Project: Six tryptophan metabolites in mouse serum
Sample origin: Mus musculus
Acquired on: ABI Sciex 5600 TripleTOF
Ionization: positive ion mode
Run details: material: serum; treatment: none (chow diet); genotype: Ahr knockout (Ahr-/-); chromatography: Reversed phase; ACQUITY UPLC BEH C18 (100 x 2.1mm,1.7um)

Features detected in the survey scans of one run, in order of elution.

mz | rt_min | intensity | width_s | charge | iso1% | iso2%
85.029 | 1.86 | 8.3e1 | 13 | - | - | -
141.958 | 1.90 | 8.6e2 | 16 | - | - | -
113.034 | 1.90 | 8.0e2 | 8 | - | - | -
371.013 | 1.90 | 5.2e2 | 10 | - | - | -
130.966 | 1.90 | 4.9e2 | 16 | - | - | -
140.068 | 1.90 | 3.9e2 | 39 | - | - | -
169.059 | 1.90 | 3.5e2 | 13 | - | - | -
112.955 | 1.90 | 3.4e2 | 16 | - | - | -
380.969 | 1.90 | 1.7e2 | 13 | - | - | -
193.924 | 1.90 | 1.3e2 | 13 | - | - | -
371.991 | 1.90 | 6.2e1 | 13 | - | - | -
291.105 | 1.94 | 8.0e2 | 10 | - | - | -
97.968 | 1.94 | 3.1e2 | 21 | - | - | -
96.960 | 1.94 | 1.3e2 | 18 | - | - | -
171.063 | 1.94 | 1.3e2 | 18 | - | - | -
279.094 | 1.94 | 1.0e2 | 26 | - | - | -
239.090 | 1.94 | 1.0e2 | 13 | - | - | -
408.149 | 1.99 | 4.8e2 | 10 | - | - | -
307.045 | 1.99 | 4.0e2 | 10 | - | - | -
269.088 | 1.99 | 3.9e2 | 10 | - | - | -
154.048 | 1.99 | 2.4e2 | 18 | - | - | -
189.007 | 1.99 | 7.1e1 | 18 | - | - | -
87.044 | 2.03 | 4.3e2 | 10 | - | - | -
428.080 | 2.03 | 3.3e2 | 18 | - | - | -
382.970 | 2.03 | 1.6e2 | 21 | - | - | -
124.991 | 2.03 | 1.6e2 | 10 | - | - | -
157.965 | 2.03 | 1.0e2 | 31 | - | - | -
269.944 | 2.03 | 6.8e1 | 18 | - | - | -
217.987 | 2.07 | 1.2e3 | 10 | - | - | -
154.084 | 2.07 | 1.1e3 | 10 | - | - | -
351.096 | 2.07 | 1.0e3 | 10 | - | - | -
360.988 | 2.07 | 9.7e2 | 21 | - | - | -
369.070 | 2.07 | 8.1e2 | 10 | - | - | -
335.119 | 2.07 | 7.9e2 | 8 | - | - | -
149.018 | 2.07 | 7.2e2 | 13 | - | - | -
345.017 | 2.07 | 6.3e2 | 10 | - | - | -
359.984 | 2.07 | 6.2e2 | 13 | - | - | -
69.070 | 2.07 | 5.6e2 | 10 | - | - | -
176.066 | 2.07 | 4.9e2 | 13 | - | - | -
175.976 | 2.07 | 4.2e2 | 10 | - | - | -
388.040 | 2.07 | 4.1e2 | 18 | - | - | -
306.004 | 2.07 | 3.1e2 | 13 | - | - | -
164.920 | 2.07 | 3.1e2 | 18 | - | - | -
290.951 | 2.07 | 3.0e2 | 13 | - | - | -
275.048 | 2.07 | 2.8e2 | 13 | - | - | -
298.997 | 2.07 | 2.8e2 | 8 | - | - | -
329.039 | 2.07 | 2.7e2 | 10 | - | - | -
247.049 | 2.07 | 2.5e2 | 16 | - | - | -
260.018 | 2.07 | 2.3e2 | 13 | - | - | -
351.001 | 2.07 | 1.9e2 | 10 | - | - | -
403.945 | 2.07 | 1.8e2 | 18 | - | - | -
365.074 | 2.07 | 1.6e2 | 16 | - | - | -
283.993 | 2.07 | 1.4e2 | 16 | - | - | -
206.980 | 2.07 | 9.9e1 | 16 | - | - | -
156.077 | 2.07 | 8.4e1 | 16 | - | - | -
360.991 | 2.12 | 9.6e2 | 26 | - | - | -
204.979 | 2.12 | 7.5e2 | 23 | - | - | -
194.949 | 2.12 | 2.4e2 | 18 | - | - | -
187.044 | 2.12 | 2.0e2 | 10 | - | - | -
339.036 | 2.12 | 1.8e2 | 21 | - | - | -
408.094 | 2.12 | 1.7e2 | 16 | - | - | -
176.985 | 2.12 | 1.0e2 | 18 | - | - | -
330.041 | 2.12 | 1.0e2 | 8 | - | - | -
157.989 | 2.12 | 9.9e1 | 18 | - | - | -
236.939 | 2.12 | 8.8e1 | 23 | - | - | -
136.039 | 2.16 | 1.2e3 | 8 | - | - | -
203.972 | 2.16 | 5.2e2 | 23 | - | - | -
256.943 | 2.16 | 3.8e2 | 18 | - | - | -
381.963 | 2.16 | 3.2e2 | 18 | - | - | -
185.042 | 2.16 | 2.4e2 | 10 | - | - | -
161.095 | 2.16 | 2.0e2 | 13 | - | - | -
326.086 | 2.16 | 1.8e2 | 16 | - | - | -
145.049 | 2.16 | 1.7e2 | 16 | - | - | -
323.003 | 2.16 | 1.6e2 | 28 | - | - | -
255.938 | 2.16 | 1.6e2 | 18 | - | - | -
244.998 | 2.16 | 1.3e2 | 18 | - | - | -
86.060 | 2.20 | 1.9e2 | 10 | - | - | -
199.999 | 2.25 | 2.1e2 | 18 | - | - | -
247.961 | 2.25 | 1.7e2 | 34 | - | - | -
392.287 | 2.25 | 1.2e2 | 34 | - | - | -
185.117 | 2.25 | 1.0e2 | 18 | - | - | -
144.959 | 2.25 | 4.4e1 | 21 | - | - | -
109.075 | 2.29 | 6.5e2 | 10 | - | - | -
59.049 | 2.29 | 1.4e2 | 62 | - | - | -
173.959 | 2.29 | 1.3e2 | 10 | - | - | -
154.083 | 2.33 | 1.1e3 | 10 | - | - | -
339.176 | 2.33 | 3.1e2 | 13 | - | - | -
459.048 | 2.33 | 3.0e2 | 8 | - | - | -
167.417 | 2.33 | 2.3e2 | 18 | - | - | -
313.142 | 2.33 | 1.7e2 | 39 | - | - | -
135.449 | 2.33 | 1.7e2 | 23 | - | - | -
115.009 | 2.33 | 7.5e1 | 18 | - | - | -
145.954 | 2.33 | 5.1e1 | 26 | - | - | -
191.082 | 2.38 | 3.5e2 | 10 | - | - | -
53.843 | 2.38 | 1.9e2 | 16 | - | - | -
56.941 | 2.38 | 1.3e2 | 21 | - | - | -
77.343 | 2.38 | 1.1e2 | 28 | - | - | -
163.755 | 2.38 | 8.9e1 | 10 | - | - | -
102.090 | 2.38 | 6.7e1 | 26 | - | - | -
351.182 | 2.42 | 7.0e2 | 10 | - | - | -
204.062 | 2.42 | 3.0e2 | 16 | - | - | -
297.052 | 2.42 | 2.9e2 | 10 | - | - | -
199.086 | 2.42 | 2.1e2 | 10 | - | - | -
132.077 | 2.42 | 1.8e2 | 18 | - | - | -
131.929 | 2.42 | 1.7e2 | 57 | - | - | -
146.060 | 2.42 | 5.9e1 | 16 | - | - | -
97.968 | 2.46 | 3.8e2 | 47 | - | - | -
209.094 | 2.46 | 1.7e2 | 18 | - | - | -
186.956 | 2.46 | 1.6e2 | 13 | - | - | -
114.971 | 2.46 | 1.2e2 | 26 | - | - | -
119.087 | 2.46 | 9.4e1 | 41 | - | - | -
152.070 | 2.46 | 9.0e1 | 13 | - | - | -
128.950 | 2.46 | 8.6e1 | 31 | - | - | -
202.952 | 2.46 | 7.4e1 | 18 | - | - | -
141.958 | 2.55 | 8.9e2 | 52 | - | - | -
99.969 | 2.55 | 8.7e1 | 10 | - | - | -
129.053 | 2.55 | 8.4e1 | 13 | - | - | -
110.008 | 2.55 | 8.0e1 | 44 | - | - | -
194.117 | 2.64 | 3.4e2 | 16 | - | - | -
175.085 | 2.64 | 3.1e2 | 21 | - | - | -
307.586 | 2.64 | 3.0e2 | 21 | - | - | -
182.082 | 2.64 | 2.7e2 | 26 | - | - | -
159.067 | 2.64 | 1.4e2 | 23 | - | - | -
155.080 | 2.68 | 1.1e3 | 16 | - | - | -
191.081 | 2.68 | 1.0e3 | 13 | - | - | -
340.159 | 2.68 | 1.0e3 | 16 | - | - | -
313.084 | 2.68 | 5.6e2 | 8 | - | - | -
301.140 | 2.68 | 5.0e2 | 13 | - | - | -
335.126 | 2.68 | 4.1e2 | 28 | - | - | -
436.087 | 2.68 | 2.1e2 | 10 | - | - | -
215.018 | 2.68 | 1.7e2 | 44 | - | - | -
147.074 | 2.68 | 7.8e1 | 21 | - | - | -
223.064 | 2.68 | 7.0e1 | 13 | - | - | -
328.090 | 2.72 | 4.4e2 | 10 | - | - | -
641.154 | 2.72 | 4.3e2 | 16 | - | - | -
445.122 | 2.72 | 2.1e2 | 23 | - | - | -
304.152 | 2.72 | 1.5e2 | 21 | - | - | -
55.009 | 2.72 | 1.3e2 | 36 | - | - | -
341.094 | 2.72 | 1.2e2 | 13 | - | - | -
156.964 | 2.72 | 9.3e1 | 28 | - | - | -
290.136 | 2.76 | 3.3e2 | 13 | - | - | -
392.287 | 2.76 | 2.2e2 | 21 | - | - | -
177.950 | 2.76 | 1.4e2 | 18 | - | - | -
154.967 | 2.76 | 1.0e2 | 21 | - | - | -
367.150 | 2.81 | 1.0e3 | 10 | - | - | -
477.109 | 2.81 | 4.1e2 | 13 | - | - | -
122.096 | 2.81 | 3.9e2 | 10 | - | - | -
167.070 | 2.81 | 3.7e2 | 10 | - | - | -
310.114 | 2.81 | 1.6e2 | 31 | - | - | -
413.267 | 2.81 | 1.3e2 | 23 | - | - | -
185.081 | 2.85 | 4.3e2 | 13 | - | - | -
354.129 | 2.85 | 4.2e2 | 10 | - | - | -
332.096 | 2.85 | 1.3e2 | 26 | - | - | -
235.167 | 2.85 | 5.7e1 | 26 | - | - | -
136.075 | 2.89 | 4.5e2 | 10 | - | - | -
199.108 | 2.98 | 5.8e2 | 16 | - | - | -
433.174 | 2.98 | 1.2e2 | 10 | - | - | -
137.047 | 3.02 | 2.8e2 | 23 | - | - | -
136.922 | 3.02 | 7.4e1 | 49 | - | - | -
358.202 | 3.07 | 2.8e2 | 21 | - | - | -
280.100 | 3.07 | 2.3e2 | 18 | - | - | -
372.104 | 3.07 | 1.5e2 | 28 | - | - | -
436.345 | 3.07 | 1.2e2 | 36 | - | - | -
175.115 | 3.07 | 1.0e2 | 34 | - | - | -
133.927 | 3.07 | 1.0e2 | 88 | - | - | -
120.045 | 3.11 | 3.1e2 | 18 | - | - | -
193.922 | 3.11 | 2.5e2 | 47 | - | - | -
221.091 | 3.11 | 1.3e2 | 10 | - | - | -
262.888 | 3.11 | 1.3e2 | 39 | - | - | -
284.872 | 3.11 | 1.2e2 | 39 | - | - | -
229.069 | 3.11 | 8.9e1 | 34 | - | - | -
142.939 | 3.15 | 1.8e2 | 28 | - | - | -
234.947 | 3.15 | 1.6e2 | 47 | - | - | -
177.948 | 3.15 | 1.4e2 | 44 | - | - | -
128.970 | 3.15 | 1.0e2 | 23 | - | - | -
162.111 | 3.15 | 8.5e1 | 41 | - | - | -
129.054 | 3.15 | 4.2e1 | 13 | - | - | -
350.121 | 3.20 | 7.3e2 | 8 | - | - | -
292.119 | 3.20 | 2.0e2 | 10 | - | - | -
208.945 | 3.20 | 1.5e2 | 13 | - | - | -
168.063 | 3.24 | 7.2e2 | 10 | - | - | -
156.964 | 3.24 | 7.2e1 | 21 | - | - | -
202.951 | 3.24 | 5.4e1 | 23 | - | - | -
127.073 | 3.28 | 1.0e3 | 8 | - | - | -
308.091 | 3.28 | 2.4e2 | 16 | - | - | -
161.019 | 3.28 | 9.8e1 | 16 | - | - | -
641.158 | 3.28 | 7.8e1 | 44 | - | - | -
56.965 | 3.28 | 6.7e1 | 18 | - | - | -
381.081 | 3.33 | 8.2e2 | 16 | - | - | -
169.019 | 3.33 | 4.6e2 | 10 | - | - | -
164.920 | 3.33 | 2.1e2 | 31 | - | - | -
297.145 | 3.37 | 7.9e2 | 13 | 1 | 21 | -
505.103 | 3.37 | 3.6e2 | 21 | - | - | -
309.203 | 3.37 | 1.3e2 | 31 | - | - | -
184.988 | 3.37 | 8.6e1 | 28 | - | - | -
497.101 | 3.37 | 7.9e1 | 13 | - | - | -
385.826 | 3.37 | 7.6e1 | 28 | - | - | -
81.937 | 3.37 | 4.8e1 | 23 | - | - | -
236.944 | 3.41 | 2.4e2 | 13 | - | - | -
313.143 | 3.41 | 1.5e2 | 36 | - | - | -
